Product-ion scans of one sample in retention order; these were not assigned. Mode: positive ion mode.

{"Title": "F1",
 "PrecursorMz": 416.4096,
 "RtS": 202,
 "mass_to_charge": [381.3723, 363.3640, 399.2514, 399.3383, 345.3482, 281.2483, 299.2536, 399.2035, 95.0878, 149.1312, 181.1605, 283.2607, 199.0743, 381.3349],
 "height": [1000, 450, 326, 302, 207, 176, 125, 88, 86, 74, 62, 62, 57, 50]}

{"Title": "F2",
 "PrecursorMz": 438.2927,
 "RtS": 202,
 "mass_to_charge": [421.2709, 169.0259, 438.2906, 239.1493, 113.0000, 421.3519, 403.3562, 195.0340],
 "height": [1000, 769, 387, 204, 145, 84, 45, 41]}

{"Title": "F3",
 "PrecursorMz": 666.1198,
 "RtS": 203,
 "mass_to_charge": [625.0941, 666.1159, 609.0571, 649.3384, 649.2946],
 "height": [1000, 172, 94, 55, 51]}

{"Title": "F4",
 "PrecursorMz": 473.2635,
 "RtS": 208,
 "mass_to_charge": [473.2654, 195.0354, 59.0628, 279.0934, 116.9696, 353.2366, 237.0830],
 "height": [1000, 214, 177, 155, 35, 20, 18]}

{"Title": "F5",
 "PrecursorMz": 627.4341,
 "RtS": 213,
 "mass_to_charge": [627.4376, 567.4091, 59.0633, 195.0326, 565.1205, 371.1093, 586.3746, 237.0800, 119.0874, 165.0891],
 "height": [1000, 70, 52, 44, 40, 32, 31, 29, 18, 11]}

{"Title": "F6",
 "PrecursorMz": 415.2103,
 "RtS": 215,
 "mass_to_charge": [415.2149, 119.0852, 303.0821, 256.9508, 294.0122, 91.0593, 313.2058, 232.9942],
 "height": [1000, 544, 201, 148, 119, 66, 41, 35]}

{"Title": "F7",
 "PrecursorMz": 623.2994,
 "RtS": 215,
 "mass_to_charge": [623.3008, 59.0641, 563.2221, 588.5114, 563.1568, 517.2905, 578.4954, 165.0928, 502.2411],
 "height": [1000, 146, 58, 40, 39, 28, 20, 11, 9]}

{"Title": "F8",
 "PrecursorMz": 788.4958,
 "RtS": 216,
 "mass_to_charge": [788.4917, 771.5624, 59.0631, 771.5291, 184.0711, 480.7487, 477.3385, 184.0795],
 "height": [1000, 77, 60, 51, 47, 40, 40, 10]}

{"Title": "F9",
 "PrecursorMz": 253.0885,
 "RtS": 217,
 "mass_to_charge": [195.0360, 116.9685, 59.0625, 253.0869, 134.9794, 114.9501],
 "height": [1000, 844, 558, 105, 81, 42]}

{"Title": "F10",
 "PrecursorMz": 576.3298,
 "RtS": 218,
 "mass_to_charge": [531.2731, 576.3322, 119.0851, 397.2004, 496.4249, 559.4747, 559.4515, 133.0659, 574.4984],
 "height": [1000, 670, 369, 158, 116, 82, 77, 75, 55]}

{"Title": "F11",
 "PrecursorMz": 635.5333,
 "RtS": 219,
 "mass_to_charge": [635.5369, 59.0631, 538.4586, 575.3816, 59.0704, 515.2189, 337.1994, 195.0396],
 "height": [1000, 146, 79, 49, 26, 15, 12, 9]}

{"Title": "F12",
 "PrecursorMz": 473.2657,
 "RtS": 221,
 "mass_to_charge": [473.2652, 59.0632, 195.0360, 279.0984, 237.0833, 456.2719, 438.3278, 116.9701, 295.1941, 134.9821, 293.1893, 413.2792, 293.1741, 59.0859],
 "height": [1000, 199, 194, 161, 76, 53, 30, 27, 18, 16, 15, 14, 12, 11]}

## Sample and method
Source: Homo sapiens
Sample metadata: method: positive mode; material: serum; clinical group: no significant arthralgia, stayed on therapy; time: 3 months; treatment: aromatase inhibitor therapy
Dataset: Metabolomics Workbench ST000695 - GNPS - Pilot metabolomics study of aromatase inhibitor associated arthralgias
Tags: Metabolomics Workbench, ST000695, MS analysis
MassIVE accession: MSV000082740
